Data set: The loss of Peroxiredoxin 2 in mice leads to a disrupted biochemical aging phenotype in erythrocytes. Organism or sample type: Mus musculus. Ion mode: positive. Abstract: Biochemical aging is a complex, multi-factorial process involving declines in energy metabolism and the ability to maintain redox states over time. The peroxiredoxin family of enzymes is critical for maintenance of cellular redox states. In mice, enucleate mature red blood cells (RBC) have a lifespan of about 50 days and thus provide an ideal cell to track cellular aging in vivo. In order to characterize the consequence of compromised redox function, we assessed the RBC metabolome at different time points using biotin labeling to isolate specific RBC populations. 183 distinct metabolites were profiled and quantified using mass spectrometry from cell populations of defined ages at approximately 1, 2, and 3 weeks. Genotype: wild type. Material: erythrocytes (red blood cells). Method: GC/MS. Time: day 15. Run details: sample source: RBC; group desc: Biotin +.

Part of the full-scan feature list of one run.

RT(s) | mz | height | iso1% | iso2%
182 | 197.8 | 7.8e4 | - | -
183 | 216.3 | 2.5e5 | - | -
183 | 209.1 | 1.8e5 | - | -
183 | 197.3 | 7.6e4 | - | -
183 | 265.2 | 7.1e4 | 26 | -
183 | 211.3 | 7.1e4 | - | -
183 | 179.4 | 8.6e4 | - | -
184 | 266.9 | 6.5e4 | - | -
185 | 280.8 | 1.1e5 | - | -
185 | 205.3 | 7.8e4 | - | -
185 | 112.9 | 6.5e4 | - | -
186 | 255.7 | 8.7e4 | - | -
186 | 172.2 | 7.0e4 | - | -
186 | 61.9 | 8.1e4 | - | -
187 | 166.1 | 2.8e5 | 11 | 15
187 | 143.3 | 2.5e5 | - | -
187 | 52.1 | 1.7e5 | - | -
187 | 68.3 | 1.1e5 | - | -
187 | 165.3 | 9.6e4 | - | -
187 | 282.2 | 9.3e4 | - | -
187 | 195.3 | 8.7e4 | - | -
187 | 158.3 | 8.7e4 | - | -
187 | 142.5 | 8.4e4 | - | -
187 | 142.1 | 8.2e4 | - | -
187 | 159.2 | 2.3e5 | - | -
187 | 185.4 | 1.2e5 | - | -
187 | 283.2 | 6.6e4 | - | -
188 | 81.3 | 6.8e4 | - | -
188 | 121.0 | 8.6e4 | - | -
189 | 150.2 | 1.5e5 | - | -
189 | 221.2 | 7.9e4 | 21 | -
189 | 206.5 | 1.5e5 | - | -
189 | 113.0 | 6.7e4 | - | -
189 | 185.7 | 8.9e4 | - | -
190 | 258.3 | 6.4e4 | - | -
190 | 102.1 | 8.7e4 | - | -
191 | 98.1 | 1.6e5 | - | -
191 | 51.1 | 1.3e5 | - | -
191 | 106.7 | 7.5e4 | - | -
191 | 145.4 | 3.0e5 | - | -
191 | 79.1 | 2.6e5 | - | -
191 | 66.9 | 2.4e5 | - | -
191 | 115.0 | 2.3e5 | - | -
191 | 137.0 | 2.2e5 | - | -
191 | 151.4 | 2.2e5 | - | -
191 | 92.6 | 1.7e5 | - | -
191 | 139.0 | 1.6e5 | - | -
191 | 95.0 | 1.6e5 | - | -
191 | 150.7 | 1.5e5 | - | -
191 | 144.2 | 1.4e5 | - | -
191 | 180.2 | 1.3e5 | - | -
191 | 94.0 | 1.0e5 | - | -
191 | 61.1 | 9.5e4 | - | -
191 | 138.1 | 9.5e4 | - | -
191 | 143.2 | 8.9e4 | - | -
191 | 184.1 | 8.1e4 | - | -
191 | 107.1 | 7.7e4 | - | -
191 | 141.0 | 7.1e4 | - | -
191 | 83.3 | 6.8e4 | - | -
191 | 117.9 | 6.7e4 | - | -
191 | 123.0 | 6.6e4 | - | -
191 | 117.0 | 3.2e5 | - | -
191 | 65.1 | 1.9e5 | - | -
191 | 130.2 | 1.3e5 | - | -
191 | 50.6 | 1.2e5 | - | -
191 | 88.1 | 2.9e5 | - | -
191 | 60.1 | 2.6e5 | - | -
192 | 187.4 | 2.0e5 | - | -
193 | 118.4 | 7.0e4 | - | -
193 | 191.6 | 2.6e5 | - | -
193 | 209.3 | 7.2e4 | - | -
194 | 186.6 | 8.5e4 | - | -
194 | 81.0 | 7.1e4 | - | -
195 | 146.1 | 1.4e5 | - | -
196 | 206.4 | 1.4e5 | - | -
196 | 112.2 | 1.1e5 | - | -
197 | 206.6 | 2.3e5 | - | -
197 | 150.1 | 7.5e4 | - | -
197 | 95.1 | 2.4e5 | - | -
197 | 117.1 | 2.4e5 | 16 | -
197 | 93.1 | 2.3e5 | - | -
197 | 153.1 | 2.0e5 | - | -
197 | 96.1 | 1.1e5 | - | -
197 | 190.5 | 1.1e5 | - | -
197 | 152.1 | 9.9e4 | - | -
197 | 51.1 | 7.7e4 | - | -
198 | 71.7 | 3.1e5 | - | -
198 | 115.0 | 1.5e5 | - | -
198 | 159.1 | 6.7e4 | - | -
198 | 55.2 | 2.1e5 | - | -
198 | 143.2 | 1.7e5 | - | -
198 | 116.0 | 1.4e5 | - | -
198 | 54.1 | 9.8e4 | - | -
198 | 127.9 | 7.7e4 | - | -
198 | 68.1 | 9.3e4 | - | -
198 | 283.1 | 8.2e4 | - | -
198 | 242.3 | 7.6e4 | - | -
198 | 141.8 | 6.8e4 | - | -
198 | 88.2 | 1.6e5 | - | -
199 | 208.2 | 2.9e5 | - | -
199 | 196.1 | 2.4e5 | 14 | 6
199 | 187.6 | 1.7e5 | - | -
199 | 206.1 | 1.6e5 | - | -
199 | 205.2 | 1.5e5 | - | -
199 | 163.1 | 6.8e4 | - | -
199 | 133.1 | 2.3e5 | 18 | 15
199 | 209.1 | 1.3e5 | - | -
199 | 87.6 | 8.0e4 | - | -
199 | 80.9 | 7.6e4 | - | -
200 | 242.1 | 7.2e4 | - | -
201 | 280.4 | 7.6e4 | - | -
201 | 143.2 | 2.8e5 | - | -
201 | 142.2 | 1.1e5 | - | -
201 | 99.1 | 1.0e5 | - | -
201 | 96.0 | 7.4e4 | - | -
202 | 187.1 | 1.2e5 | - | -
202 | 190.2 | 1.1e5 | - | -
202 | 133.1 | 3.0e5 | 7 | 11
202 | 113.1 | 1.7e5 | - | -
202 | 132.0 | 1.5e5 | - | -
202 | 66.7 | 1.4e5 | - | -
202 | 130.2 | 1.3e5 | - | -
202 | 202.3 | 1.3e5 | - | -
202 | 67.3 | 7.5e4 | - | -
202 | 105.0 | 6.8e4 | - | -
203 | 189.2 | 2.2e5 | - | -
203 | 52.1 | 1.3e5 | - | -
203 | 118.3 | 8.1e4 | - | -
203 | 119.3 | 9.9e4 | - | -
203 | 169.5 | 9.8e4 | - | -
204 | 99.2 | 1.7e5 | - | -
204 | 281.1 | 2.6e5 | - | -
204 | 84.9 | 1.9e5 | - | -
204 | 51.2 | 7.7e4 | - | -
204 | 96.1 | 7.6e4 | - | -
204 | 157.3 | 2.9e5 | - | -
204 | 88.2 | 7.4e4 | - | -
204 | 155.2 | 7.4e4 | - | -
205 | 88.0 | 1.2e5 | - | -
205 | 128.3 | 1.2e5 | - | -
205 | 113.2 | 8.9e4 | - | -
205 | 140.6 | 8.3e4 | - | -
205 | 236.9 | 7.9e4 | - | -
205 | 89.1 | 7.6e4 | - | -
205 | 280.7 | 7.3e4 | - | -
205 | 64.0 | 6.5e4 | - | -
205 | 64.7 | 3.0e5 | - | -
205 | 84.1 | 2.2e5 | - | -
205 | 114.1 | 2.0e5 | - | -
205 | 67.1 | 1.9e5 | - | -
205 | 132.1 | 1.3e5 | - | -
205 | 156.3 | 1.3e5 | - | -
205 | 53.1 | 1.3e5 | - | -
205 | 141.1 | 1.0e5 | - | -
205 | 241.1 | 1.1e5 | - | -
206 | 267.2 | 2.3e5 | 21 | 21
206 | 206.2 | 1.2e5 | - | -
206 | 265.1 | 6.4e4 | - | -
206 | 187.4 | 8.0e4 | - | -
207 | 157.1 | 9.3e4 | - | -
207 | 127.7 | 9.0e4 | - | -
207 | 114.2 | 7.8e4 | - | -
207 | 71.9 | 3.2e5 | - | -
207 | 128.3 | 8.4e4 | - | -
208 | 282.1 | 1.1e5 | - | -
210 | 119.0 | 6.9e4 | - | -
210 | 79.7 | 3.1e5 | - | -
210 | 132.1 | 2.6e5 | - | -
210 | 98.1 | 2.0e5 | - | -
210 | 103.0 | 1.8e5 | - | -
210 | 169.7 | 1.5e5 | - | -
210 | 119.5 | 1.2e5 | - | -
210 | 145.6 | 1.1e5 | - | -
210 | 65.0 | 9.4e4 | - | -
210 | 159.2 | 8.9e4 | - | -
210 | 65.6 | 8.7e4 | - | -
210 | 80.4 | 8.7e4 | - | -
210 | 178.1 | 7.4e4 | - | -
210 | 149.3 | 6.6e4 | - | -
210 | 170.5 | 1.9e5 | - | -
210 | 118.1 | 1.5e5 | - | -
210 | 83.2 | 1.3e5 | - | -
210 | 280.6 | 8.9e4 | - | -
210 | 97.1 | 1.2e5 | - | -
210 | 209.1 | 1.2e5 | - | -
210 | 206.1 | 1.0e5 | - | -
210 | 96.0 | 8.9e4 | - | -
211 | 111.2 | 1.4e5 | - | -
211 | 67.1 | 1.0e5 | - | -
211 | 111.9 | 3.1e5 | - | -
211 | 53.1 | 1.6e5 | - | -
211 | 52.2 | 1.2e5 | - | -
211 | 51.1 | 8.8e4 | - | -
211 | 68.4 | 1.4e5 | - | -
211 | 53.4 | 1.1e5 | - | -
211 | 83.7 | 8.8e4 | - | -
212 | 132.4 | 9.7e4 | - | -
212 | 178.1 | 2.5e5 | - | -
212 | 179.2 | 9.5e4 | - | -
212 | 50.5 | 7.5e4 | - | -
